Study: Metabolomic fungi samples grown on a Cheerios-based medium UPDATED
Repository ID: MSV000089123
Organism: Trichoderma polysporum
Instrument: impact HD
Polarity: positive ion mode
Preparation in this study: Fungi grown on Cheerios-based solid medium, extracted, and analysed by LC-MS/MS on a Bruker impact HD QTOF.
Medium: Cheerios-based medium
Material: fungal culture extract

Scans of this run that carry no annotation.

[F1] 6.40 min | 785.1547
355.1982	999
270.1454	692
440.2513	454
199.1078	301
669.3937	270
384.2248	224
296.1975	203
356.2009	198
299.1723	152
754.4469	147
469.2772	131
454.2665	112
653.3624	111
441.2542	103
271.1487	96
670.3970	96
584.3401	92
242.1502	89

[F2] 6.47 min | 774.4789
355.1988	999
270.1449	809
454.2676	427
199.1079	277
440.2511	220
282.1819	196
356.2006	159
384.2240	149
455.2681	132
653.3962	130
469.2762	117
271.1514	104
299.1703	102
655.3797	93
197.1278	92
554.3294	89
242.1495	87
327.2023	86

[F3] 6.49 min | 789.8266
355.1982	999
270.1452	702
454.2665	487
199.1079	275
669.3936	253
356.2013	191
296.1976	181
455.2686	150
384.2250	146
299.1715	132
483.2931	111
584.3407	101
768.4616	99
398.2394	97
670.3966	96
440.2511	88
271.1480	88
456.2782	79

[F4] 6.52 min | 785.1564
355.1989	999
270.1456	678
454.2670	585
669.3942	288
199.1083	262
282.1822	249
356.2020	198
455.2699	156
384.2258	145
299.1725	124
768.4631	122
398.2413	120
483.2935	117
584.3419	111
670.3973	108
271.1488	96
667.3792	81
456.2791	81

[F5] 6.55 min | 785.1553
355.1990	999
270.1459	608
454.2673	332
199.1084	282
356.2017	183
440.2520	181
282.1827	165
455.2688	143
653.4010	127
384.2257	111
669.3917	111
398.2417	82
271.1472	82
568.3453	80
296.1980	79
483.2924	78
299.1724	74
242.1508	64

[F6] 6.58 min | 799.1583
355.1986	999
270.1458	620
199.1081	290
440.2523	283
454.2657	222
669.3956	189
356.2011	172
384.2244	160
299.1714	119
469.2772	112
296.1964	107
271.1491	97
754.4456	96
584.3412	94
653.3668	82
455.2696	81
441.2538	80
456.2768	76

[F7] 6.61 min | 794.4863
355.1978	999
270.1451	696
440.2508	394
199.1076	358
282.1815	260
384.2241	214
356.2008	207
669.3943	193
299.1721	175
454.2643	163
784.4734	144
469.2773	125
271.1487	115
754.4447	112
653.3649	107
441.2536	104
651.3836	97
584.3407	90

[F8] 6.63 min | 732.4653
732.4657	999
730.4499	85
676.4026	54
677.4089	20
602.3316	8

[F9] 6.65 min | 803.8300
355.1981	999
270.1446	679
454.2662	544
669.3926	282
199.1073	237
356.2009	195
299.1714	180
296.1973	176
384.2248	160
455.2697	155
798.4871	136
584.3384	113
271.1480	112
768.4598	108
456.2788	100
398.2371	94
670.3969	90
483.2936	88

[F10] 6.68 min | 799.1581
355.1976	999
270.1450	669
454.2661	577
199.1077	279
669.3918	264
282.1815	219
356.2016	189
455.2690	153
384.2253	132
784.4709	116
584.3404	115
768.4628	112
483.2935	101
398.2400	101
299.1710	99
670.3967	97
271.1482	93
456.2781	91

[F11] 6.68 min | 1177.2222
837.4810	999
823.4667	758
355.1982	571
752.4279	515
738.4126	513
838.4864	466
454.2664	464
667.3760	454
1122.6517	432
440.2491	345
1092.6370	333
653.3578	310
753.4326	270
739.4231	218
894.5001	208
282.1815	199
1123.6486	194
824.4642	188

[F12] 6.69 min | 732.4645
732.4651	999
730.4489	474
123.0418	77
137.0580	71
674.3868	61
223.0933	55
387.1994	51
676.4073	49
270.1420	47
181.0848	45
255.1185	45
237.1099	43
355.1931	42
197.0788	41
341.1552	37
369.1845	36
209.0778	33
193.0805	32
